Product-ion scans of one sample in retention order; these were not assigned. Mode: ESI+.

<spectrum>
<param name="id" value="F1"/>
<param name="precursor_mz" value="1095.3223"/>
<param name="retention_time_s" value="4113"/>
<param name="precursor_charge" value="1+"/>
<mass_to_charge>490.4431 1076.9243 1078.0526 492.4588 1037.1683 1036.0717 1061.0385 491.3467 533.4512 1024.1006 603.5765 938.9401 773.2889 1022.1128 952.0994 516.3948 923.9576 1029.2736 489.7111 1033.0724 1038.2169 906.6256 1059.8409 1032.3629 989.9752 972.0381 899.0159 800.8458</mass_to_charge>
<rel_int>1.000 0.899 0.822 0.333 0.317 0.307 0.297 0.264 0.212 0.167 0.161 0.153 0.132 0.132 0.130 0.128 0.122 0.121 0.121 0.119 0.119 0.118 0.116 0.110 0.108 0.106 0.105 0.100</rel_int>
</spectrum>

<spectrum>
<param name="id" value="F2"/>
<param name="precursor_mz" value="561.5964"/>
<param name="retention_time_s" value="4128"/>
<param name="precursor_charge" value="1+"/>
<mass_to_charge>543.6447 534.6946 165.0500 477.5541 365.4270 463.4753 207.2295 239.2531 351.4056 337.3830 309.3665 295.3143 193.1652 151.0281 267.2208 281.2836 137.0915 544.6151 225.2346 491.6599 123.1014 323.3825 407.4915 179.1324 124.9999</mass_to_charge>
<rel_int>1.000 0.200 0.139 0.123 0.096 0.095 0.088 0.086 0.085 0.080 0.079 0.079 0.077 0.073 0.070 0.070 0.069 0.065 0.061 0.058 0.053 0.052 0.052 0.049 0.046</rel_int>
</spectrum>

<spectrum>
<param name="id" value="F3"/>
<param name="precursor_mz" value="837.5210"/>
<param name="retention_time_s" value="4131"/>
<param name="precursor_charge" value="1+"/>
<mass_to_charge>654.6159 778.6083 146.9818 340.0050 95.0852</mass_to_charge>
<rel_int>1.000 0.417 0.109 0.105 0.047</rel_int>
</spectrum>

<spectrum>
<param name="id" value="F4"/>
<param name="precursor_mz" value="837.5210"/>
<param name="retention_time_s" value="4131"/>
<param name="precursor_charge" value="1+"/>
<mass_to_charge>778.7242 463.5168 445.5059 820.2935 339.9989 777.8138</mass_to_charge>
<rel_int>1.000 0.356 0.239 0.062 0.060 0.054</rel_int>
</spectrum>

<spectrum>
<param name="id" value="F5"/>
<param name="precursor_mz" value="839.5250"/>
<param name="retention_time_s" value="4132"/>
<mass_to_charge>779.8076 780.7504 778.9365 463.5386</mass_to_charge>
<rel_int>1.000 0.464 0.100 0.063</rel_int>
</spectrum>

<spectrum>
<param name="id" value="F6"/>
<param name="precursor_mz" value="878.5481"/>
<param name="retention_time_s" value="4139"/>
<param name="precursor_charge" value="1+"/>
<mass_to_charge>819.5822 860.8245 737.7900 835.6419 695.7016 818.5739 838.8591 639.4359 640.4622 837.8985 859.8570 861.7642 604.5964 665.5755 849.0736 694.7517 579.6340 842.8200 184.0671 851.1985 755.8578 820.6634 760.6461 849.7770 833.9421 624.3477 692.6821 843.9534</mass_to_charge>
<rel_int>1.000 0.765 0.722 0.592 0.508 0.370 0.300 0.293 0.279 0.253 0.248 0.209 0.207 0.160 0.138 0.137 0.132 0.123 0.118 0.116 0.108 0.107 0.105 0.101 0.098 0.089 0.088 0.088</rel_int>
</spectrum>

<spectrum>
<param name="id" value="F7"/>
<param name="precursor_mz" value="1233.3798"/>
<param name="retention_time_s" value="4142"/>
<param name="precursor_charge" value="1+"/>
<mass_to_charge>1216.4094 355.1320 918.6048 827.5123 840.9271 1041.8849 1174.9764 1217.3065 504.4185 311.1085 385.2633 1120.4170 950.1973 1173.8420 879.8165 697.1502 1186.4587 966.9619 981.6093 1050.2795 657.7716 632.6307 745.6169 356.1265 511.4282 1127.2477 624.5670 1218.3706</mass_to_charge>
<rel_int>1.000 0.943 0.851 0.789 0.722 0.699 0.681 0.665 0.650 0.648 0.551 0.516 0.479 0.467 0.455 0.434 0.405 0.376 0.374 0.367 0.365 0.352 0.330 0.305 0.280 0.273 0.261 0.261</rel_int>
</spectrum>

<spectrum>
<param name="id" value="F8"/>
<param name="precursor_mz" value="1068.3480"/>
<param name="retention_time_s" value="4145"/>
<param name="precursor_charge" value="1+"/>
<mass_to_charge>221.0843 225.0429 149.0448 239.0948 281.0510 299.0615 222.0844 207.0322 226.0433 295.1031 282.0515 300.0612 355.0695 147.0655 167.0555 240.0946 356.0697 285.0089 150.0444 296.1015 209.0119 227.0225 208.0330</mass_to_charge>
<rel_int>1.000 0.857 0.618 0.410 0.384 0.377 0.210 0.184 0.161 0.149 0.136 0.128 0.100 0.097 0.087 0.076 0.067 0.055 0.053 0.051 0.048 0.043 0.042</rel_int>
</spectrum>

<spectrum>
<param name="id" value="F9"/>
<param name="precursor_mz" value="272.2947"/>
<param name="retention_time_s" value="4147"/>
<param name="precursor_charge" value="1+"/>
<mass_to_charge>254.2930 272.2921 255.1970 262.9567 236.1410 156.1212</mass_to_charge>
<rel_int>1.000 0.898 0.308 0.072 0.058 0.042</rel_int>
</spectrum>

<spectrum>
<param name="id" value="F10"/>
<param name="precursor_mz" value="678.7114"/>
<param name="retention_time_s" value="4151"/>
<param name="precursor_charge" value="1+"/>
<mass_to_charge>660.8322 661.7937 594.8185 368.4342 366.4498 643.8353 620.8554 643.0101 367.3998</mass_to_charge>
<rel_int>1.000 0.774 0.272 0.122 0.090 0.077 0.047 0.044 0.043</rel_int>
</spectrum>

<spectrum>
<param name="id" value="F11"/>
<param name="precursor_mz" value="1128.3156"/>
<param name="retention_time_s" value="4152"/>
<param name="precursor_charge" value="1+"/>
<mass_to_charge>221.0845 355.0702 149.0449 225.0430 281.0513 341.0179 359.0284 299.0617 285.0101 239.0950 356.0707 342.0177 360.0298 415.0368 282.0526 300.0626 400.9843 222.0856 266.9991 147.0658 207.0322 167.0556 344.9757 226.0432 286.0085 429.0873 416.0330 401.9853</mass_to_charge>
<rel_int>1.000 0.873 0.837 0.804 0.740 0.670 0.647 0.635 0.498 0.411 0.356 0.319 0.278 0.254 0.227 0.226 0.215 0.208 0.177 0.164 0.163 0.158 0.150 0.143 0.130 0.128 0.117 0.085</rel_int>
</spectrum>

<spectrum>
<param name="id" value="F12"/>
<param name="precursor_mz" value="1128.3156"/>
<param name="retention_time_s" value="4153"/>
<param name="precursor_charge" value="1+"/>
<mass_to_charge>355.0703 221.0845 281.0513 299.0620 359.0287 341.0179 225.0432 149.0450 285.0099 239.0951 415.0372 400.9853 429.0895 344.9774 266.9991 207.0322 147.0656 167.0555 326.9661 418.9991 475.0031 324.9859 295.1030 209.0127 283.0316</mass_to_charge>
<rel_int>1.000 0.931 0.731 0.716 0.712 0.711 0.705 0.654 0.445 0.389 0.309 0.215 0.206 0.192 0.146 0.124 0.109 0.103 0.090 0.085 0.069 0.052 0.046 0.045 0.041</rel_int>
</spectrum>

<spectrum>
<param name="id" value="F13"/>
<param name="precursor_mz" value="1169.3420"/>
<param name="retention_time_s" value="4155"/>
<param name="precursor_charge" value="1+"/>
<mass_to_charge>1152.5475 546.4868 568.6365 1153.3966 558.4622 1108.0952 408.2834 532.4268 589.6915 518.4171 1134.7903 1038.3020 1110.3656 860.0280 1066.3942 596.7547 598.5095 459.7289 1062.1959 547.6630 569.4303 597.5925 1123.2692 495.5980 1078.3403 968.1163 1053.0974 519.4797</mass_to_charge>
<rel_int>1.000 0.754 0.445 0.400 0.398 0.392 0.390 0.377 0.368 0.321 0.314 0.301 0.299 0.210 0.201 0.196 0.177 0.177 0.170 0.163 0.155 0.146 0.134 0.132 0.132 0.131 0.129 0.127</rel_int>
</spectrum>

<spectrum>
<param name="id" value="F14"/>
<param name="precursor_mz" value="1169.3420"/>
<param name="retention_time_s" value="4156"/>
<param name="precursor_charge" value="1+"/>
<mass_to_charge>1109.1543 1152.2988 1151.3298 546.3718 1080.3937 1112.1736 532.4812 562.4492 1110.8774 910.3621 1078.8619 1134.1182 1117.1030 804.5108 1062.8673 1107.3833 1071.9403 518.2781 1136.8877 1084.8094 1123.1890 533.5339 845.7598 593.6008 1125.1978 403.3217 702.4469 1019.3421</mass_to_charge>
<rel_int>1.000 0.804 0.660 0.609 0.578 0.523 0.505 0.432 0.403 0.359 0.296 0.276 0.263 0.254 0.253 0.246 0.243 0.234 0.232 0.231 0.220 0.219 0.217 0.215 0.204 0.202 0.194 0.189</rel_int>
</spectrum>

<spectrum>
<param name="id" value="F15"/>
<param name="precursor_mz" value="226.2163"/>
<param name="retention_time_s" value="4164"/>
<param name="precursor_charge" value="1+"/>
<mass_to_charge>86.0648 166.1089 208.1808 167.1844 141.0859 209.1811 180.1622 185.0688 140.1867 155.1488 154.0774 193.2245 151.9417 124.0770 168.1553 58.0422 123.1109 152.8559</mass_to_charge>
<rel_int>1.000 0.905 0.751 0.295 0.259 0.243 0.209 0.134 0.123 0.101 0.100 0.099 0.085 0.084 0.076 0.053 0.052 0.041</rel_int>
</spectrum>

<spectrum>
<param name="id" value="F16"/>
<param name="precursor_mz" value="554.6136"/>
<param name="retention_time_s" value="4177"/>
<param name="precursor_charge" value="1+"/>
<mass_to_charge>554.6152 297.3352 296.3319 535.6021 536.6058 298.3385 301.3299 300.3265 552.6138 283.3199</mass_to_charge>
<rel_int>1.000 0.452 0.356 0.234 0.063 0.058 0.051 0.045 0.035 0.018</rel_int>
</spectrum>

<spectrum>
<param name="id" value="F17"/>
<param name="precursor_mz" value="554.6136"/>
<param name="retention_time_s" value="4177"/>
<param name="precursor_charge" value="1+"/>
<mass_to_charge>536.4453 535.4870</mass_to_charge>
<rel_int>1.000 0.083</rel_int>
</spectrum>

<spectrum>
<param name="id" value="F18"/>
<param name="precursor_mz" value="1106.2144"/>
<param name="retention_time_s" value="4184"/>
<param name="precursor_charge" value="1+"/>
<mass_to_charge>553.6120 552.6093 554.6150 296.3316 555.6168</mass_to_charge>
<rel_int>1.000 0.562 0.477 0.057 0.050</rel_int>
</spectrum>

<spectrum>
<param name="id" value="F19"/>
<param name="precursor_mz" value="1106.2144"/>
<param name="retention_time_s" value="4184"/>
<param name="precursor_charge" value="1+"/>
<mass_to_charge>553.6454 552.9720 554.4099</mass_to_charge>
<rel_int>1.000 0.893 0.301</rel_int>
</spectrum>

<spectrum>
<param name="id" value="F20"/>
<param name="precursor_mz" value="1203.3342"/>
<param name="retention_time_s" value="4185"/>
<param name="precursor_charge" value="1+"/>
<mass_to_charge>429.0882 355.0824 430.0993 281.0208 431.1389 503.2527 341.0644 504.1971 505.1943 357.1660 356.1482 299.0185 652.9459 342.1680 1187.1162 282.2467 283.1392 343.0961 1186.0658 359.0891 415.1371 266.9489 324.9957 416.2443 651.3127 265.0511 326.9960 652.2408</mass_to_charge>
<rel_int>1.000 0.917 0.578 0.507 0.471 0.398 0.355 0.344 0.324 0.298 0.254 0.177 0.166 0.164 0.163 0.147 0.143 0.129 0.123 0.122 0.099 0.098 0.098 0.095 0.091 0.072 0.069 0.065</rel_int>
</spectrum>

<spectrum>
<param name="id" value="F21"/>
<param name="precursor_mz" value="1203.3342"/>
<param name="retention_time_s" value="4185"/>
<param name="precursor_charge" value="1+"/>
<mass_to_charge>429.1306 355.0857 430.1431 281.0642 503.1736 504.1954 356.1104 341.0541 1186.2925 342.0601 282.0602 651.8576 267.0446 650.9468 325.0710 359.0314 299.0257 415.0721 369.1953 1170.2059 1185.0179 325.9832 578.2307 299.9095 360.1346 264.9998</mass_to_charge>
<rel_int>1.000 0.667 0.600 0.510 0.481 0.410 0.400 0.357 0.182 0.162 0.142 0.129 0.126 0.125 0.122 0.115 0.099 0.088 0.086 0.067 0.066 0.055 0.052 0.050 0.048 0.045</rel_int>
</spectrum>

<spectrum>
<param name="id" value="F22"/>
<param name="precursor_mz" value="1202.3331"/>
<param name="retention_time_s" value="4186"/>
<mass_to_charge>429.1650 355.1134 503.1892 341.0341 281.0698 650.8317 1185.4396 325.0183 299.0168 359.1521 1184.3788 415.1533 267.0497</mass_to_charge>
<rel_int>1.000 0.641 0.432 0.380 0.303 0.183 0.146 0.109 0.106 0.081 0.073 0.072 0.070</rel_int>
</spectrum>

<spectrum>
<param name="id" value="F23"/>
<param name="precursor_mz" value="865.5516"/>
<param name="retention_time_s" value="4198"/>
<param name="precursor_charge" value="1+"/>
<mass_to_charge>491.5458 473.5241 805.7377 340.0034 806.7171 848.5699 847.9607 807.6746</mass_to_charge>
<rel_int>1.000 0.648 0.196 0.150 0.104 0.064 0.052 0.051</rel_int>
</spectrum>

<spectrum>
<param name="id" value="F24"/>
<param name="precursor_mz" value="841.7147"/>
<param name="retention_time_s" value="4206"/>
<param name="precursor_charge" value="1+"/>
<mass_to_charge>184.0019 823.8231 783.8514 782.7773</mass_to_charge>
<rel_int>1.000 0.347 0.118 0.104</rel_int>
</spectrum>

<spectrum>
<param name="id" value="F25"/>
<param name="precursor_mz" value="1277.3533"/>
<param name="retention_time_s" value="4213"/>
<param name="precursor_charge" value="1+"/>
<mass_to_charge>355.0749 429.1281 430.1211 503.1841 356.0568 281.0142 357.0685 431.1331 504.2056 1261.2180 341.0110 505.1920 324.9845 342.0034 282.0608 415.1257 1260.2830 299.0399 326.9973 358.9931 342.9911 577.2449 1245.4412 267.0649 428.4296 1244.4148 416.1019 283.0725</mass_to_charge>
<rel_int>1.000 0.975 0.526 0.498 0.472 0.444 0.280 0.261 0.258 0.239 0.237 0.235 0.180 0.147 0.142 0.124 0.112 0.106 0.106 0.105 0.098 0.090 0.079 0.068 0.065 0.057 0.057 0.056</rel_int>
</spectrum>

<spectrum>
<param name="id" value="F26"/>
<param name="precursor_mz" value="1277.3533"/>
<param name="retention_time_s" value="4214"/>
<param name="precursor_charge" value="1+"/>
<mass_to_charge>355.0950 429.1730 503.2038 430.1631 356.0909 281.0448 341.0702 504.1828 1260.3691 325.0353 415.1522 342.0718 1242.2532 282.0629 299.0471 327.0383 267.0459 359.0714 578.2267 369.2170 577.2354 326.0868 416.1401 1259.4316</mass_to_charge>
<rel_int>1.000 0.738 0.452 0.387 0.330 0.292 0.251 0.243 0.122 0.101 0.094 0.090 0.079 0.076 0.071 0.069 0.057 0.054 0.049 0.046 0.046 0.046 0.043 0.042</rel_int>
</spectrum>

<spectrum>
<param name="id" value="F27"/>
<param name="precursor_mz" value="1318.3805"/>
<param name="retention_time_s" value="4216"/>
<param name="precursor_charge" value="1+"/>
<mass_to_charge>1301.4459 1302.4575 1232.5558 684.5953 1216.4952 1187.2819 680.5170 683.7803 890.1765 723.7943 1275.8962 753.8704 748.6772 1274.1547 991.5441 1259.4094 1310.9037 602.4823 1243.4047 765.9263 630.5598 838.8519 767.5441 292.0250 1258.4188 1261.3185 552.5489 833.0263</mass_to_charge>
<rel_int>1.000 0.988 0.943 0.514 0.401 0.396 0.394 0.372 0.363 0.337 0.329 0.297 0.291 0.269 0.261 0.260 0.256 0.251 0.241 0.237 0.224 0.224 0.223 0.222 0.222 0.212 0.206 0.195</rel_int>
</spectrum>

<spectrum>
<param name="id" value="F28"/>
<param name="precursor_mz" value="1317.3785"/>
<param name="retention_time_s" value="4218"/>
<mass_to_charge>1299.3601 1300.3977 1258.2271 1233.1055 765.0369 682.8324 665.8632 1259.1234 1009.0516 706.8203 715.6198 1274.1908 1193.0334 1078.4741 431.2721 478.0422 1232.4922 711.7693 1275.4321 1214.4828 709.5202 954.1237 765.9825 684.8188 1075.0494 1285.9180 590.5854 897.9053</mass_to_charge>
<rel_int>1.000 0.737 0.578 0.559 0.432 0.427 0.387 0.385 0.383 0.339 0.329 0.329 0.318 0.316 0.314 0.306 0.305 0.297 0.292 0.281 0.279 0.276 0.260 0.254 0.252 0.245 0.226 0.223</rel_int>
</spectrum>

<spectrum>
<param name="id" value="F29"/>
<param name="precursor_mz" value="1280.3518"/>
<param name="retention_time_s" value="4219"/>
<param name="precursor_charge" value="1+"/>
<mass_to_charge>355.1669 429.1328 503.1840 430.1749 431.2286 505.1485 357.0910 1262.3475 1263.6704 356.2113 327.0312 281.1666 504.2215 341.0883 283.1364 326.0609 1027.5092 579.1515 343.1089 578.0071 432.1781 506.1885 433.1951 282.0971 641.6466 1220.5354 507.1703 1221.6364</mass_to_charge>
<rel_int>1.000 0.738 0.655 0.624 0.560 0.473 0.410 0.393 0.338 0.300 0.296 0.264 0.245 0.237 0.229 0.225 0.220 0.200 0.188 0.175 0.169 0.158 0.153 0.152 0.138 0.138 0.135 0.130</rel_int>
</spectrum>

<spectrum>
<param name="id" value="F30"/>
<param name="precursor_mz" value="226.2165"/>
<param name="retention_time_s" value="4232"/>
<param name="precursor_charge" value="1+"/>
<mass_to_charge>166.1407 208.1339 100.1029 141.1239 180.1561 167.1317 183.9419 194.2032 155.0784 209.0751 140.1365 136.1771 152.1875 123.0958 150.0393 181.1153 193.1762 154.1288 191.1912 184.9702 122.1260 156.1246 94.1126 192.1008 178.1244 109.1240 127.0969 182.0424</mass_to_charge>
<rel_int>1.000 0.539 0.394 0.263 0.218 0.215 0.185 0.146 0.144 0.129 0.117 0.117 0.112 0.108 0.106 0.100 0.099 0.097 0.093 0.082 0.082 0.074 0.071 0.059 0.056 0.055 0.055 0.055</rel_int>
</spectrum>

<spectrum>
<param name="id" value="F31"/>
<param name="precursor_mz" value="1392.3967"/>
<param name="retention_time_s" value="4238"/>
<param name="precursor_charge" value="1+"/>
<mass_to_charge>1375.6598 1333.2356 1376.5748 766.8502 809.1288 1374.4333 1155.3578 1291.5165 1103.9255 1277.3602 1259.2755 1055.1616 1278.1871 976.3097 1250.5504 586.8147 1120.1118 1333.9508 1294.6102 1366.3805 1089.5115 712.5415 1200.9716 841.8755 1254.4786 421.2401 1079.1412 1128.0164</mass_to_charge>
<rel_int>1.000 0.720 0.601 0.596 0.468 0.426 0.411 0.394 0.364 0.344 0.342 0.333 0.287 0.287 0.271 0.268 0.262 0.258 0.256 0.242 0.234 0.229 0.222 0.214 0.196 0.194 0.194 0.193</rel_int>
</spectrum>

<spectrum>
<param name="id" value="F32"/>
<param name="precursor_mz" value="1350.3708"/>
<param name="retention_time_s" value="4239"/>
<mass_to_charge>429.1316 355.0808 341.0213 503.2264 325.0078 281.0686 415.1531 359.1212 1332.4070 1317.1031 326.9406 345.0301</mass_to_charge>
<rel_int>1.000 0.860 0.374 0.330 0.172 0.159 0.103 0.082 0.080 0.066 0.051 0.041</rel_int>
</spectrum>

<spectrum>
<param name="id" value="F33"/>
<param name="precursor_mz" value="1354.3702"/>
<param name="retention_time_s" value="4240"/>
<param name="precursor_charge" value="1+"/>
<mass_to_charge>355.1165 429.1006 431.1069 430.2136 356.1343 357.1435 341.0757 505.2420 504.2047 503.2042 342.0675 432.1561 359.1215 1336.4554 343.0938 281.0110 326.0087 325.1325 358.0619 415.1411 283.1758 327.0858 1320.9758 506.2523 360.1873 295.0685 361.0737 433.1970</mass_to_charge>
<rel_int>1.000 0.858 0.707 0.635 0.581 0.522 0.427 0.411 0.349 0.317 0.294 0.293 0.256 0.236 0.224 0.204 0.188 0.156 0.154 0.147 0.147 0.146 0.142 0.116 0.104 0.097 0.096 0.093</rel_int>
</spectrum>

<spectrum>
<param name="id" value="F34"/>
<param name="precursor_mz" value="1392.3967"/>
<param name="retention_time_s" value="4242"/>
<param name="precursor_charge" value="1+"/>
<mass_to_charge>1374.1256 1375.2931 1332.5958 1346.2450 1334.4547 1350.4614 701.5535 793.0396 678.6971 673.9240 1357.0167 1307.3066 727.7801 1358.5725 757.9564 768.5299 1275.9336 767.7971 1303.1538 1383.7946 1290.3796 1222.3118 1179.1749 788.8713 1139.0569 1318.2980 1360.3934 1152.3193</mass_to_charge>
<rel_int>1.000 0.867 0.742 0.478 0.470 0.393 0.340 0.338 0.299 0.299 0.294 0.276 0.256 0.253 0.249 0.247 0.225 0.219 0.207 0.199 0.197 0.190 0.179 0.174 0.171 0.170 0.165 0.164</rel_int>
</spectrum>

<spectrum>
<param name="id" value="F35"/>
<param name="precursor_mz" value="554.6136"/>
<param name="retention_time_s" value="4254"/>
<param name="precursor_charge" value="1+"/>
<mass_to_charge>297.3350 296.3318 554.6151 535.6016 536.6054 301.3295 298.3383 300.3263 283.3197</mass_to_charge>
<rel_int>1.000 0.762 0.688 0.421 0.114 0.113 0.113 0.089 0.040</rel_int>
</spectrum>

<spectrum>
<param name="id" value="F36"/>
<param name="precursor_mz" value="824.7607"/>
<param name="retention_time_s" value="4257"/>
<mass_to_charge>551.6348 553.6548 552.6475 550.6314 184.0356 765.8272 579.6590 524.6791 525.5992 549.5990 807.8515 523.6652 578.6703 537.5756 565.7667 522.6611 806.9502 581.7181</mass_to_charge>
<rel_int>1.000 0.769 0.734 0.465 0.202 0.194 0.177 0.157 0.152 0.135 0.103 0.101 0.098 0.096 0.076 0.059 0.054 0.042</rel_int>
</spectrum>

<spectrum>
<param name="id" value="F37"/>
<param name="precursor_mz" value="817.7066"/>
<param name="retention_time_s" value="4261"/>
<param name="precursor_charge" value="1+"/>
<mass_to_charge>184.0427 799.8962 185.0396 186.0186</mass_to_charge>
<rel_int>1.000 0.256 0.206 0.071</rel_int>
</spectrum>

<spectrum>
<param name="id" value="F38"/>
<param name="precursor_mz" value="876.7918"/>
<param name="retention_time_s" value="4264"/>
<mass_to_charge>859.9242 577.6457 576.6365 603.6595 605.6624 579.6424 578.6216 602.6492 604.6600 575.6508 841.9361 551.6444 553.6937 552.6549 601.6441 858.9722 550.6849 574.6745 549.6049</mass_to_charge>
<rel_int>1.000 0.967 0.760 0.661 0.578 0.513 0.496 0.465 0.414 0.255 0.251 0.199 0.176 0.157 0.112 0.097 0.087 0.078 0.056</rel_int>
</spectrum>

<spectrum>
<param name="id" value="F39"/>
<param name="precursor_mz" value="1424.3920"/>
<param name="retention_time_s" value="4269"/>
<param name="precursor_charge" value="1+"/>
<mass_to_charge>429.0488 355.0816 503.1848 341.0463 356.0849 504.1225 430.0507 358.9066 1392.2860 342.0755 324.9803 849.7142 1395.3936 578.3105 575.6614 1407.3398 1274.7034 345.6993 415.0664 1248.4692 326.9831 345.0522 1372.1221 695.7979 576.5625 1351.6250 1390.2000 326.0861</mass_to_charge>
<rel_int>1.000 0.843 0.470 0.367 0.306 0.305 0.299 0.260 0.213 0.172 0.163 0.123 0.116 0.103 0.103 0.091 0.085 0.084 0.071 0.065 0.060 0.056 0.055 0.053 0.052 0.049 0.049 0.048</rel_int>
</spectrum>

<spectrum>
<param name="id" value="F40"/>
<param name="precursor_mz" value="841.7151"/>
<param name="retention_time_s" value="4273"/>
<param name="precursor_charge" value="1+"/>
<mass_to_charge>183.9635 823.7570 585.5631 782.7782 599.6000 573.5388 559.5755 571.5566 781.7279 587.6568</mass_to_charge>
<rel_int>1.000 0.398 0.207 0.097 0.080 0.078 0.069 0.062 0.060 0.046</rel_int>
</spectrum>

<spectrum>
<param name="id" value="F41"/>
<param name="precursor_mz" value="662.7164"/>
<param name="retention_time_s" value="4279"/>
<mass_to_charge>607.4883 645.8558 644.8241 356.4276 340.3678 551.4732</mass_to_charge>
<rel_int>1.000 0.226 0.209 0.209 0.154 0.153</rel_int>
</spectrum>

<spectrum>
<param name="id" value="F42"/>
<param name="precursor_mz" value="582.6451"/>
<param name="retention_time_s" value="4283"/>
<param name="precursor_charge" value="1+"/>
<mass_to_charge>564.0247 325.7415 353.7517 296.7598 324.7161 297.7424</mass_to_charge>
<rel_int>1.000 0.089 0.066 0.066 0.063 0.060</rel_int>
</spectrum>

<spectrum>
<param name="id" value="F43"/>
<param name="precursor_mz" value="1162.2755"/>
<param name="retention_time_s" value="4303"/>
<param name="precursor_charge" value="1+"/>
<mass_to_charge>581.6426 582.6454 580.6392 583.6476</mass_to_charge>
<rel_int>1.000 0.599 0.458 0.069</rel_int>
</spectrum>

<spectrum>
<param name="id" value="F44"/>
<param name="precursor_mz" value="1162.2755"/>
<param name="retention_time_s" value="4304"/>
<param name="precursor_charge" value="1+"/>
<mass_to_charge>581.7697 580.8632 582.7142</mass_to_charge>
<rel_int>1.000 0.555 0.502</rel_int>
</spectrum>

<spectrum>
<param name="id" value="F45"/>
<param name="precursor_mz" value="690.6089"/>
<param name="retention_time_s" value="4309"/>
<mass_to_charge>340.3575 312.3258 184.0735 284.2941 368.3875 111.1166</mass_to_charge>
<rel_int>1.000 0.697 0.118 0.072 0.063 0.049</rel_int>
</spectrum>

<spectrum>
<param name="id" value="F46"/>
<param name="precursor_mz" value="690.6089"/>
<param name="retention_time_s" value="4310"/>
<mass_to_charge>340.3752 673.7979 672.9335 370.4327 371.4376 672.1628 655.7374 549.6486 369.4276</mass_to_charge>
<rel_int>1.000 0.333 0.325 0.197 0.095 0.089 0.056 0.055 0.048</rel_int>
</spectrum>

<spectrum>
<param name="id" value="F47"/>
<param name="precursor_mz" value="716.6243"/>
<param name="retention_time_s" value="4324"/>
<mass_to_charge>370.4156 371.4151 369.4069 699.7750 698.8736 575.7369 697.9149</mass_to_charge>
<rel_int>1.000 0.600 0.539 0.328 0.138 0.101 0.056</rel_int>
</spectrum>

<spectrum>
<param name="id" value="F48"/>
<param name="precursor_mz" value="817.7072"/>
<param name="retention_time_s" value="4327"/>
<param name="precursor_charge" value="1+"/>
<mass_to_charge>183.9904 799.8315 184.9784 186.0160</mass_to_charge>
<rel_int>1.000 0.261 0.205 0.077</rel_int>
</spectrum>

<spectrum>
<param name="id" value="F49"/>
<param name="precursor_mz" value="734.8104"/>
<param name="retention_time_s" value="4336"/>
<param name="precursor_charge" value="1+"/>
<mass_to_charge>717.8472 716.9598 184.0077 536.7279</mass_to_charge>
<rel_int>1.000 0.221 0.172 0.045</rel_int>
</spectrum>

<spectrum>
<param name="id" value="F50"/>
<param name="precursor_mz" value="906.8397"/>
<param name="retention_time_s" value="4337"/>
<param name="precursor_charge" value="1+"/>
<mass_to_charge>607.6993 606.7123 605.6875 604.7035 889.9905 579.6528 578.6545 633.7166 603.6511 632.7115 580.6987 577.6492 581.6782 635.7205 608.7381</mass_to_charge>
<rel_int>1.000 0.950 0.842 0.527 0.267 0.176 0.157 0.156 0.149 0.128 0.085 0.083 0.078 0.061 0.042</rel_int>
</spectrum>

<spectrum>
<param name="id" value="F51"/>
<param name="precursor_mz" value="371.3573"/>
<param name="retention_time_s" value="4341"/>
<mass_to_charge>371.3581 162.1355 148.1199 352.3940 147.1173 260.2454 149.1318 258.2290 216.1834 261.2505 245.2162 353.3981 109.1006 190.1674 161.1320 136.1196 204.1824 248.2448 150.1353 244.2165 215.1803 314.2881</mass_to_charge>
<rel_int>1.000 0.012 0.012 0.010 0.010 0.010 0.007 0.007 0.007 0.007 0.007 0.007 0.007 0.007 0.006 0.006 0.006 0.006 0.006 0.006 0.005 0.005</rel_int>
</spectrum>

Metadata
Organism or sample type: Homo sapiens
Instrument: LTQ Orbitrap Velos
This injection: treatment: mock infection (no virus); method: lipidomics LC-MS/MS, positive mode, HSS T3, LTQ Orbitrap Velos; material: primary lung fibroblasts; time: 36 h
Data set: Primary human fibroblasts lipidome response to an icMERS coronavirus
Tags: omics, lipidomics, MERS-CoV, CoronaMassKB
